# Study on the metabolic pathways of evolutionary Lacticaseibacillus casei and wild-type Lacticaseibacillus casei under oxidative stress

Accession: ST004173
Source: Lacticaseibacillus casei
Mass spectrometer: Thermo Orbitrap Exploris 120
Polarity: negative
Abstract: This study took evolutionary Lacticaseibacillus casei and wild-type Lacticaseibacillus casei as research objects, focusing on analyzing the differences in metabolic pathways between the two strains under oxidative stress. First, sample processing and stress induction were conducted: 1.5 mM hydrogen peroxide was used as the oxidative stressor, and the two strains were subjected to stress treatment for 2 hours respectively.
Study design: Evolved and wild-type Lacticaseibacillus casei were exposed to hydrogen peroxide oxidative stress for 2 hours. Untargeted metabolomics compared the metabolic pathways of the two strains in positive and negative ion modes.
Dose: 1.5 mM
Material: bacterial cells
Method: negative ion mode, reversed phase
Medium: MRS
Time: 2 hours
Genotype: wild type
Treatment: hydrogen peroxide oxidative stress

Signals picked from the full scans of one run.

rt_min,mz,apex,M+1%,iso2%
3.76,243.1715,8.4e5,-,-
3.76,362.9502,7.0e5,-,-
3.76,469.2308,6.2e5,-,-
3.77,376.1646,2.4e6,21,34
3.77,733.3893,6.1e5,34,-
3.77,470.2423,5.4e5,34,-
3.77,811.4553,3.1e6,-,-
3.77,885.4477,1.1e6,44,42
3.77,801.4266,1.0e6,35,42
3.77,674.2799,4.9e5,32,-
3.78,560.2693,8.4e5,38,-
3.78,620.3096,3.1e6,37,10
3.78,356.9021,1.4e6,12,11
3.78,385.1406,1.3e6,19,-
3.78,183.0664,1.2e6,9,-
3.78,581.2946,9.6e5,31,-
3.78,761.4215,4.6e5,35,-
3.78,404.1833,4.4e5,-,-
3.78,209.0820,4.3e5,-,-
3.78,264.0879,2.9e6,14,-
3.78,651.3254,1.2e6,46,-
3.78,680.3274,6.7e5,-,-
3.78,246.0773,5.8e5,-,-
3.78,611.3049,5.5e5,-,-
3.78,723.3310,5.1e5,41,-
3.79,471.2623,7.9e5,26,-
3.79,929.4737,6.5e5,40,41
3.79,602.3312,5.6e5,42,-
3.79,329.1356,5.4e5,-,-
3.79,845.4534,4.4e5,52,57
3.79,405.2245,4.3e5,-,-
3.79,187.0072,3.0e6,7,5
3.79,855.4819,2.5e6,40,15
3.79,777.4140,6.3e5,33,-
3.79,468.2466,5.4e5,29,-
3.79,498.2574,5.0e5,23,-
3.79,546.2606,4.4e5,25,-
3.79,431.1940,4.2e5,29,-
3.80,236.0930,8.6e5,-,-
3.80,328.1880,6.4e5,-,-
3.80,217.1083,6.0e5,-,-
3.80,793.4111,1.2e6,45,12
3.80,437.2407,8.0e5,30,-
3.80,186.0773,7.8e5,-,-
3.80,560.2366,6.3e5,30,-
3.80,407.2038,6.0e5,17,-
3.80,575.2473,5.1e5,24,-
3.80,564.2603,4.4e5,31,32
3.80,412.2010,4.3e5,39,-
3.81,632.2396,6.3e5,29,-
3.81,389.1931,6.2e5,20,-
3.81,617.2586,4.1e5,-,-
3.81,983.5289,2.7e6,46,18
3.81,899.5078,1.9e6,47,-
3.81,208.0616,1.7e6,12,-
3.81,91.0480,6.5e5,-,-
3.81,213.0882,5.1e5,-,-
3.81,188.0930,4.9e5,-,-
3.82,101.0244,1.3e6,-,-
3.82,572.2730,1.0e6,34,-
3.83,112.9857,1.1e6,-,-
3.83,488.2153,8.8e5,25,-
3.83,560.7680,4.0e5,-,-
3.83,943.5338,1.3e6,44,14
3.83,411.2251,1.2e6,20,-
3.83,865.4667,7.6e5,43,-
3.83,244.1193,6.8e5,-,-
3.83,461.2033,4.3e5,26,-
3.84,366.9239,1.2e6,11,85
3.84,228.0879,1.0e6,10,-
3.84,164.8362,7.0e5,-,-
3.84,894.5105,7.0e5,38,14
3.84,294.9109,4.1e5,-,-
3.85,802.3057,4.7e5,49,-
3.85,235.0726,4.1e5,-,-
3.85,987.5600,6.3e5,48,-
3.85,75.0088,3.3e6,-,-
3.85,231.0776,3.0e6,13,-
3.85,374.1722,7.1e5,23,-
3.85,909.4923,6.0e5,48,19
3.85,410.1489,4.7e5,28,38
3.85,678.3835,4.6e5,38,-
3.86,396.9346,6.7e5,-,-
3.86,397.2095,6.1e5,23,-
3.86,325.8975,5.5e5,-,-
3.86,439.2565,5.3e5,24,-
3.86,228.1243,4.5e5,-,-
3.86,538.3615,7.2e5,33,-
3.86,289.1196,7.0e5,18,-
3.86,398.9314,6.0e5,20,30
3.86,147.0452,5.8e5,-,-
3.86,233.0433,5.3e5,-,-
3.86,327.8944,4.9e5,-,-
3.86,455.2152,4.6e5,-,-
3.86,690.3839,4.1e5,35,-
3.87,160.8421,2.3e6,3,95
3.87,293.9147,4.9e5,-,-
3.87,257.1508,1.9e6,-,-
3.87,271.1664,1.8e6,14,-
3.87,307.1430,5.2e5,-,-
3.87,293.1275,4.6e5,-,-
3.88,171.0664,1.3e6,8,-
3.88,892.4317,1.0e6,41,15
3.88,174.0562,4.9e5,-,-
3.88,665.3412,5.0e5,64,16
3.89,587.3302,1.2e6,26,6
3.89,245.0933,1.1e6,14,-
3.89,193.8157,8.6e5,-,-
3.89,75.0088,3.3e6,-,-
3.89,201.8022,1.6e6,-,-
3.89,273.1094,6.9e5,-,-
3.90,241.1083,9.1e5,17,-
3.90,275.1039,4.5e5,16,-
3.90,164.0354,6.0e5,-,-
3.91,271.1301,4.8e5,-,-
3.91,262.0722,4.5e5,-,-
3.91,483.2465,1.4e6,28,-
3.91,431.1939,6.7e5,23,-
3.91,257.0457,5.7e5,18,-
3.92,204.0667,2.8e6,13,-
3.92,117.0194,9.8e5,-,-
3.92,639.3150,6.4e5,40,-
3.92,201.0882,5.5e5,-,-
3.92,647.3112,4.1e5,83,-
3.93,342.1096,8.2e5,20,-
3.93,718.3678,8.5e5,40,11
3.93,471.2257,4.7e5,30,-
3.93,278.1037,4.1e5,16,-
3.94,439.2079,1.1e6,25,-
3.94,113.0245,8.0e5,-,-
3.94,706.3316,4.9e5,36,-
3.95,186.1137,1.4e6,8,-
3.95,244.0829,7.9e5,9,-
3.95,669.3990,2.8e6,42,9
3.95,508.2782,1.7e6,28,-
3.95,467.2137,6.0e5,20,-
3.96,354.2035,2.9e6,20,2
3.96,390.1803,1.8e6,20,31
3.96,536.3096,8.2e5,33,-
3.97,451.2566,6.4e5,29,-
3.97,340.1878,1.1e6,21,-
3.98,258.0985,1.4e6,-,-
3.99,269.0457,2.3e6,18,-
3.99,117.0194,9.8e5,-,-
3.99,296.0778,8.4e5,14,-
4.00,75.0088,3.3e6,-,-
4.00,245.1145,4.5e5,-,-
4.00,343.2127,5.2e5,-,-
4.01,178.0511,1.1e6,-,-
4.01,96.9696,6.6e5,-,-
4.01,101.0244,1.1e6,-,-
4.01,229.0620,8.8e5,13,-
4.01,179.0351,6.6e5,13,-
4.01,231.1240,5.9e5,12,-
4.01,186.0773,5.9e5,11,-
4.01,332.2193,5.5e5,16,-
4.01,216.0879,4.4e5,-,-
4.02,517.2673,6.1e5,34,-
4.02,227.0464,4.2e5,13,-
4.02,75.0088,3.4e6,-,-
4.03,796.4216,4.5e5,36,-
4.05,374.1722,2.1e6,24,-
4.05,144.0667,2.4e6,-,-
4.05,388.1879,1.2e6,23,-
4.05,220.0981,9.6e5,15,-
4.05,268.9317,6.4e5,-,-
4.05,424.1646,6.0e5,22,24
4.05,562.1950,4.3e5,35,-
4.05,270.9287,4.2e5,-,-
4.06,230.1036,6.8e5,11,-
4.06,796.3783,2.8e6,46,12
4.06,215.1038,5.7e5,8,-
4.06,509.2624,5.5e5,27,-
4.07,214.1450,1.3e6,12,-
4.07,101.0245,1.2e6,-,-
4.07,271.1665,9.5e5,16,-
4.07,485.2412,7.0e5,29,-
4.08,144.0456,2.5e6,7,-
4.09,345.2283,9.9e5,21,-
4.09,556.2784,5.0e5,34,-
4.10,217.0178,5.8e5,9,-
4.10,149.0609,4.8e5,10,-
4.10,243.1239,4.9e5,14,-
4.11,570.2939,5.2e5,37,-
4.11,101.0244,1.1e6,-,-
4.12,117.0194,1.0e6,-,-
4.12,745.3575,2.8e6,47,13
4.14,156.1031,7.7e5,-,-
4.14,241.0508,4.4e5,13,-
4.15,217.0620,4.3e5,13,-
4.16,101.0244,1.2e6,-,-
4.16,261.1377,4.1e5,-,-
4.17,129.0194,1.1e6,-,-
4.17,417.1570,5.4e5,28,-
4.17,197.0224,4.8e5,-,-
4.17,113.0245,7.0e5,-,-
4.18,75.0088,3.5e6,-,-
4.18,413.8923,3.1e6,18,85
4.18,507.1089,2.5e6,32,7
4.18,289.0275,2.4e6,16,29
